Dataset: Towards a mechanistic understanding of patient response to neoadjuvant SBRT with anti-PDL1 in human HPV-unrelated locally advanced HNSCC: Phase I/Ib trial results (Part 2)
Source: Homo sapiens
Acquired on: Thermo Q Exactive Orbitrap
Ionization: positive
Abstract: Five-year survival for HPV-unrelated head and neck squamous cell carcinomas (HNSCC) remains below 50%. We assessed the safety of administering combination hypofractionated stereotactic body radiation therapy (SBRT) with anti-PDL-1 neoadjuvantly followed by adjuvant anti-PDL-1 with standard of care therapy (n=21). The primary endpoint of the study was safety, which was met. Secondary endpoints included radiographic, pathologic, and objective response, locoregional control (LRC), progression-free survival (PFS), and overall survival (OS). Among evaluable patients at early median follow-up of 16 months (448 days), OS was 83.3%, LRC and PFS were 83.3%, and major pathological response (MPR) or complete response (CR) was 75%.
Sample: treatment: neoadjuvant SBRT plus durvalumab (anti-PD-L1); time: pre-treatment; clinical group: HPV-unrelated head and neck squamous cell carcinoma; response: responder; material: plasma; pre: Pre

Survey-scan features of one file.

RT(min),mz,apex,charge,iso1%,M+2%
1.93,290.139,8.2e4,2,42,-
1.93,310.154,7.8e4,-,-,-
1.93,834.597,4.7e4,-,-,-
1.93,516.315,4.5e4,-,-,-
1.93,92.037,3.8e4,-,-,-
1.93,350.015,3.7e4,-,-,-
1.93,537.307,3.3e4,-,-,-
1.93,130.050,3.2e4,-,-,-
1.93,177.952,3.1e4,-,-,-
1.93,137.096,3.1e4,-,-,-
1.93,197.153,2.9e4,-,-,-
1.93,796.618,2.9e4,-,-,-
1.93,83.085,2.7e4,-,-,-
1.93,383.982,2.4e4,-,-,-
1.93,724.526,2.2e4,-,-,-
1.94,160.996,9.6e4,-,-,-
1.94,214.252,7.6e4,-,-,-
1.94,772.584,7.5e4,1,78,-
1.94,316.137,5.3e4,-,-,-
1.94,362.217,5.2e4,-,-,-
1.94,228.196,5.1e4,-,-,-
1.94,139.112,4.9e4,-,-,-
1.94,400.764,4.7e4,-,-,-
1.94,136.112,3.9e4,-,-,-
1.94,289.251,2.9e4,-,-,-
1.94,125.090,2.7e4,-,-,-
1.94,131.956,2.0e4,-,-,-
1.94,83.077,2.0e4,-,-,-
1.94,113.517,1.7e5,-,-,-
1.94,358.295,1.5e5,-,-,-
1.94,352.290,6.5e4,-,-,-
1.94,112.519,5.9e4,-,-,-
1.94,120.025,4.5e4,-,-,-
1.94,184.068,3.4e4,-,-,-
1.95,394.295,3.2e5,1,22,-
1.95,701.558,3.0e5,1,35,-
1.95,731.605,2.6e5,1,33,-
1.95,158.998,2.6e5,-,-,-
1.95,689.559,2.1e5,1,43,-
1.95,813.683,2.1e5,-,-,-
1.95,186.131,1.9e5,-,-,-
1.95,811.666,1.4e5,-,-,-
1.95,74.096,1.4e5,-,-,-
1.95,756.553,1.3e5,-,-,-
1.95,631.239,1.1e5,-,-,-
1.95,759.635,1.1e5,1,48,-
1.95,780.551,1.1e5,1,35,-
1.95,832.583,1.0e5,-,-,-
1.95,734.568,9.1e4,1,36,-
1.95,732.553,8.4e4,-,-,-
1.95,330.245,7.7e4,-,-,-
1.95,794.605,7.5e4,1,50,-
1.95,471.176,7.2e4,-,-,-
1.95,768.589,6.9e4,1,52,-
1.95,730.593,6.3e4,-,-,-
1.95,757.621,6.1e4,-,-,-
1.95,123.964,4.8e4,-,-,-
1.95,828.551,4.5e4,-,-,-
1.95,133.063,4.4e4,-,-,-
1.95,504.345,4.3e4,-,-,-
1.95,83.123,3.5e4,-,-,-
1.95,740.520,3.4e4,-,-,-
1.95,228.268,3.4e4,-,-,-
1.95,125.071,3.4e4,-,-,-
1.95,744.553,3.1e4,-,-,-
1.95,750.541,3.0e4,-,-,-
1.95,552.402,2.8e4,-,-,-
1.95,746.570,2.5e4,-,-,-
1.95,179.143,2.1e4,-,-,-
1.95,508.339,2.1e4,-,-,-
1.96,343.285,1.9e5,2,40,-
1.96,785.652,1.3e5,1,64,-
1.96,766.573,6.9e4,1,60,-
1.96,836.614,5.1e4,-,-,-
1.96,213.196,5.0e4,-,-,-
1.96,601.265,4.7e4,-,-,-
1.96,197.165,4.3e4,-,-,-
1.96,717.590,3.7e4,-,-,-
1.96,730.536,3.4e4,-,-,-
1.96,770.602,2.5e4,-,-,-
1.96,396.310,1.6e5,1,26,-
1.96,302.305,1.6e5,-,-,-
1.96,223.144,4.1e4,-,-,-
1.96,745.556,3.0e4,-,-,-
1.96,466.329,2.6e4,-,-,-
1.97,400.196,7.7e4,-,-,-
1.97,227.200,4.5e4,-,-,-
1.97,510.355,4.0e4,-,-,-
1.97,329.113,2.4e4,-,-,-
1.97,153.127,1.9e4,-,-,-
1.97,219.975,1.9e4,-,-,-
1.97,116.070,1.7e4,-,-,-
1.97,132.102,1.7e4,-,-,-
1.97,820.582,1.7e4,-,-,-
1.97,343.295,2.2e5,1,20,-
1.97,214.180,7.6e4,-,-,-
1.97,446.326,6.7e4,-,-,-
1.97,223.096,6.2e4,-,-,-
1.97,282.278,3.1e4,-,-,-
1.97,240.232,3.0e4,-,-,-
1.98,300.289,9.1e4,-,-,-
1.98,365.159,5.3e4,-,-,-
1.98,633.254,4.1e4,-,-,-
1.98,583.254,3.7e4,1,53,-
1.98,209.153,2.5e4,-,-,-
1.98,423.288,4.1e4,-,-,-
1.98,227.164,3.0e4,-,-,-
1.98,726.559,2.0e4,-,-,-
1.98,322.258,6.5e3,-,-,-
1.99,304.299,2.2e5,1,19,-
1.99,166.086,1.4e5,-,-,-
1.99,258.279,7.5e4,1,17,-
1.99,295.226,2.1e4,-,-,-
2.00,472.341,4.2e4,-,-,-
2.00,797.584,1.5e4,-,-,-
2.00,125.096,1.5e4,-,-,-
2.00,194.154,1.2e4,-,-,-
2.00,797.622,1.1e4,-,-,-
2.00,104.952,7.5e3,-,-,-
2.00,815.631,7.4e3,-,-,-
2.00,145.039,6.8e3,-,-,-
2.00,123.117,5.4e3,-,-,-
2.00,480.344,1.2e5,-,-,-
2.00,352.224,1.0e5,1,25,-
2.00,331.247,5.9e4,-,-,-
2.00,386.326,5.3e4,-,-,-
2.00,277.128,2.7e4,-,-,-
2.00,313.237,1.6e4,-,-,-
2.00,764.521,1.5e4,-,-,-
2.00,727.571,1.2e4,-,-,-
2.00,225.196,1.2e4,-,-,-
2.00,242.284,1.2e4,-,-,-
2.00,406.337,1.1e4,-,-,-
2.00,502.292,1.1e4,-,-,-
2.00,213.983,9.3e3,-,-,-
2.00,552.401,8.7e3,-,-,-
2.00,772.616,8.6e3,-,-,-
2.01,84.057,3.2e5,-,-,-
2.01,80.049,8.2e4,-,-,-
2.01,474.357,7.9e4,-,-,-
2.01,256.299,7.5e4,-,-,-
2.01,272.258,7.4e4,-,-,-
2.01,163.111,5.0e4,-,-,-
2.01,446.323,4.2e4,-,-,-
2.01,548.370,3.1e4,1,24,-
2.01,744.588,2.6e4,1,52,-
2.01,298.346,2.5e4,-,-,-
2.01,835.601,2.0e4,-,-,-
2.01,86.096,1.9e4,-,-,-
2.01,199.169,1.9e4,-,-,-
2.01,299.183,1.6e4,-,-,-
2.01,85.028,1.5e4,-,-,-
2.01,85.027,1.4e4,-,-,-
2.01,731.540,1.3e4,-,-,-
2.01,397.324,1.2e4,-,-,-
2.01,761.641,1.1e4,-,-,-
2.01,155.143,1.1e4,-,-,-
2.01,207.174,1.1e4,-,-,-
2.01,186.009,9.9e3,-,-,-
2.01,751.545,9.6e3,-,-,-
2.01,747.608,8.6e3,-,-,-
2.01,277.200,8.3e3,-,-,-
2.02,136.022,1.8e4,-,-,-
2.02,450.357,1.9e5,1,31,-
2.02,229.180,7.4e3,-,-,-
2.03,228.195,2.8e5,1,15,-
2.03,250.177,2.8e4,-,-,-
2.03,211.169,2.2e4,-,-,-
2.03,193.158,1.5e4,-,-,-
2.03,745.621,7.7e3,-,-,-
2.03,526.264,5.8e4,-,-,-
2.03,463.232,5.1e4,-,-,-
2.03,233.110,1.4e4,-,-,-
2.03,718.537,3.9e3,-,-,-
2.04,476.372,3.6e4,-,-,-
2.05,279.093,8.0e4,-,-,-
2.05,332.331,7.2e4,1,29,-
2.05,378.240,6.7e4,1,17,-
2.05,450.321,6.0e4,-,-,-
2.05,432.310,3.0e4,-,-,-
2.05,285.123,1.7e4,-,-,-
2.05,511.358,1.2e4,-,-,-
2.05,100.112,8.4e3,-,-,-
2.05,145.126,7.3e3,-,-,-
2.05,125.090,7.0e3,-,-,-
2.05,283.237,2.3e4,-,-,-
2.05,145.031,9.3e3,-,-,-
2.05,133.530,8.9e3,-,-,-
2.06,452.373,3.1e4,-,-,-
2.06,547.218,1.1e4,-,-,-
2.06,669.179,8.9e3,-,-,-
2.06,407.747,3.0e3,-,-,-
2.07,251.127,4.7e4,-,-,-
2.07,305.222,2.3e4,-,-,-
2.07,597.363,1.4e4,-,-,-
2.07,414.356,1.2e4,-,-,-
2.07,331.247,1.1e4,-,-,-
2.09,616.176,7.6e4,1,47,10
2.09,371.326,3.5e4,-,-,-
2.09,225.196,3.2e4,-,-,-
2.09,284.330,2.0e4,-,-,-
2.09,194.154,1.6e4,-,-,-
2.09,145.029,8.3e3,-,-,-
2.09,614.180,6.7e3,-,-,-
2.09,657.203,4.8e3,-,-,-
2.10,209.153,1.2e5,1,12,-
2.10,393.285,4.8e4,-,-,-
2.10,376.259,2.8e4,-,-,-
2.10,848.520,9.8e3,-,-,-
2.10,241.227,9.5e3,-,-,-
2.10,870.494,6.2e3,-,-,-
2.11,415.211,3.1e5,1,27,-
2.11,432.237,2.0e5,1,22,-
2.11,286.143,8.5e4,1,19,-
2.11,437.192,8.4e4,-,-,-
2.11,460.268,3.6e4,1,25,-
2.11,119.085,1.5e4,-,-,-
2.11,872.520,1.0e4,-,-,-
2.11,299.148,6.4e3,-,-,-
2.11,79.990,2.9e3,-,-,-
2.12,453.166,1.8e4,-,-,-
2.12,822.495,5.2e3,-,-,-
2.12,366.372,4.2e3,-,-,-
2.13,844.489,1.1e4,-,-,-
2.13,310.309,7.0e3,-,-,-
2.13,144.924,5.8e3,-,-,-
2.13,869.494,4.0e3,-,-,-
2.13,340.357,3.3e3,-,-,-
2.13,300.289,1.3e4,-,-,-
2.13,802.536,3.6e3,-,-,-
2.14,428.373,7.7e4,-,-,-
2.14,119.085,1.9e4,-,-,-
2.14,84.057,1.2e4,-,-,-
2.14,135.080,1.1e4,-,-,-
2.14,821.494,6.9e3,-,-,-
2.15,438.196,1.8e4,-,-,-
2.15,129.958,1.2e4,-,-,-
2.15,417.217,1.1e4,-,-,-
2.15,212.201,1.1e5,-,-,-
2.16,74.096,4.2e4,-,-,-
2.17,302.232,7.3e3,-,-,-
2.18,307.187,9.4e3,-,-,-
2.18,166.097,1.1e4,-,-,-
2.18,454.388,9.0e3,-,-,-
2.19,113.071,9.2e4,-,-,-
2.19,81.045,9.0e4,-,-,-
2.19,95.060,3.6e4,-,-,-
2.19,104.107,1.8e4,-,-,-
2.19,141.085,1.1e4,-,-,-
2.20,146.833,7.1e3,-,-,-
2.20,105.042,3.4e5,-,-,-
2.20,872.520,5.1e3,-,-,-
2.21,845.493,7.6e3,-,-,-
2.21,822.500,6.8e3,-,-,-
2.21,522.354,6.0e3,-,-,-
2.21,226.012,5.2e3,-,-,-
2.21,81.045,8.9e4,-,-,-
2.21,113.071,7.3e4,-,-,-
2.21,281.164,4.9e4,-,-,-
2.21,144.928,8.1e3,-,-,-
2.23,357.278,1.6e4,-,-,-
2.23,269.258,7.4e3,-,-,-
2.23,846.492,6.5e3,-,-,-
2.23,171.943,3.3e4,-,-,-
2.23,430.379,1.6e4,-,-,-
2.23,144.945,1.4e4,-,-,-
2.23,820.490,1.3e4,1,43,-
2.23,217.104,1.2e4,-,-,-
2.23,145.026,1.2e4,-,-,-
2.23,144.941,1.1e4,-,-,-
2.23,186.008,1.0e4,-,-,-
2.23,327.213,8.5e3,-,-,-
2.23,144.894,7.9e3,-,-,-
2.23,431.382,7.9e3,-,-,-
2.23,102.947,5.6e3,-,-,-
2.23,125.082,3.6e3,-,-,-
2.25,429.372,3.4e4,-,-,-
2.25,253.227,2.9e4,-,-,-
2.25,173.941,1.8e4,-,-,-
2.25,148.981,9.4e3,-,-,-
2.25,106.950,8.1e3,-,-,-
2.25,726.559,5.9e3,-,-,-
2.26,81.045,2.9e5,-,-,-
2.26,140.082,2.8e5,-,-,-
2.26,113.071,1.9e5,-,-,-
2.26,179.093,5.9e4,-,-,-
2.26,98.071,5.5e4,-,-,-
2.26,95.060,5.0e4,-,-,-
2.26,97.076,4.3e4,-,-,-
2.26,163.098,4.2e4,-,-,-
2.26,122.071,3.8e4,-,-,-
2.26,138.066,3.0e4,-,-,-
2.26,84.057,2.9e4,-,-,-
2.26,136.086,2.0e4,-,-,-
2.26,132.003,2.0e4,-,-,-
2.26,102.074,1.7e4,-,-,-
2.26,124.050,1.7e4,-,-,-
2.26,79.990,1.6e4,-,-,-
2.26,166.097,1.4e4,-,-,-
2.26,161.082,1.4e4,-,-,-
2.26,152.081,1.4e4,-,-,-
2.26,137.082,1.3e4,-,-,-
2.26,272.221,1.2e4,-,-,-
2.26,125.071,1.1e4,-,-,-
2.26,186.980,5.4e3,-,-,-
2.26,103.131,5.1e3,-,-,-
2.27,431.314,9.8e3,-,-,-
2.27,267.172,1.4e4,-,-,-
2.28,108.056,1.3e4,-,-,-
2.30,129.957,2.1e4,-,-,-
2.30,145.030,1.7e4,-,-,-
2.30,144.934,1.4e4,-,-,-
2.30,144.933,1.1e4,-,-,-
2.30,144.936,1.1e4,-,-,-
2.30,219.872,6.3e3,-,-,-
2.31,526.291,1.1e4,-,-,-
2.31,145.127,9.5e3,-,-,-
2.31,145.039,8.4e3,-,-,-
2.31,726.560,7.7e3,-,-,-
2.31,144.924,6.0e3,-,-,-
2.33,158.964,7.1e3,-,-,-
2.33,145.041,5.8e3,-,-,-
2.33,111.522,4.5e3,-,-,-
2.34,213.146,5.3e3,-,-,-
2.35,145.022,1.2e4,-,-,-
2.35,129.958,1.0e4,-,-,-
2.35,136.112,8.9e3,-,-,-
2.35,831.569,6.7e3,-,-,-
2.35,130.159,5.8e3,-,-,-
2.36,80.948,1.1e5,-,-,-
2.36,74.096,9.6e4,-,-,-
2.36,90.977,3.9e4,-,-,-
2.36,106.950,5.6e3,-,-,-
2.38,478.292,8.1e3,-,-,-
2.38,221.870,6.9e3,-,-,-
2.39,304.299,1.3e4,-,-,-
2.39,262.179,5.4e3,-,-,-
2.40,804.550,7.3e4,-,-,-
2.40,502.292,3.5e4,1,37,-
2.40,524.274,1.2e4,-,-,-
2.40,766.572,7.6e3,-,-,-
2.40,862.508,7.5e3,-,-,-
2.40,802.535,7.4e3,-,-,-
2.40,753.587,6.2e3,-,-,-
2.40,732.553,5.9e3,-,-,-
2.40,846.493,5.6e3,-,-,-
2.40,65.019,5.1e3,-,-,-
2.40,807.632,3.6e3,-,-,-
2.40,763.595,3.2e3,-,-,-
2.41,81.045,4.5e4,-,-,-
2.41,113.071,4.3e4,-,-,-
2.41,144.941,5.4e3,-,-,-
2.41,110.071,2.6e3,-,-,-
2.41,483.075,1.4e4,-,-,-
2.41,837.617,4.3e3,-,-,-
2.42,352.357,2.0e4,1,23,-
2.42,145.036,3.1e3,-,-,-
2.42,322.294,2.5e3,-,-,-
2.43,254.247,3.1e3,-,-,-
2.44,327.249,8.9e3,-,-,-
2.44,145.127,4.2e3,-,-,-
2.46,96.922,9.5e3,-,-,-
2.46,116.082,2.9e3,-,-,-
2.46,106.001,2.7e3,-,-,-
2.46,116.143,2.3e3,-,-,-
2.46,84.044,2.1e3,-,-,-
2.47,128.107,4.1e3,-,-,-
2.48,524.370,2.2e4,1,39,-
2.48,129.957,7.5e3,-,-,-
2.48,281.258,6.2e3,-,-,-
2.48,518.321,4.5e3,-,-,-
2.48,176.952,3.9e3,-,-,-
2.48,221.870,3.6e3,-,-,-
2.48,864.517,2.8e3,-,-,-
2.48,478.292,4.7e4,1,26,-
2.48,542.323,1.2e4,1,41,-
2.48,500.274,1.1e4,1,40,-
2.48,546.352,6.4e3,-,-,-
2.48,312.325,5.9e3,-,-,-
2.48,564.304,3.4e3,-,-,-
2.48,750.542,2.9e3,-,-,-
2.49,179.092,1.4e4,-,-,-
2.49,746.567,4.4e3,-,-,-
2.49,142.123,2.5e3,-,-,-
2.49,764.521,2.3e3,-,-,-
2.49,522.255,2.2e3,-,-,-
2.50,832.582,2.9e4,-,-,-
2.50,705.583,1.3e4,-,-,-
2.50,184.073,9.2e3,-,-,-
2.50,796.525,6.9e3,1,40,-
2.50,816.586,6.3e3,-,-,-
2.50,794.060,6.0e3,1,62,-
2.50,820.524,5.7e3,-,-,-
2.50,833.649,5.5e3,-,-,-
2.50,770.566,4.6e3,-,-,-
2.50,258.279,4.5e3,-,-,-
2.50,717.590,4.1e3,-,-,-
2.50,497.342,4.1e3,-,-,-
2.50,766.534,4.0e3,-,-,-
2.50,821.586,3.9e3,-,-,-
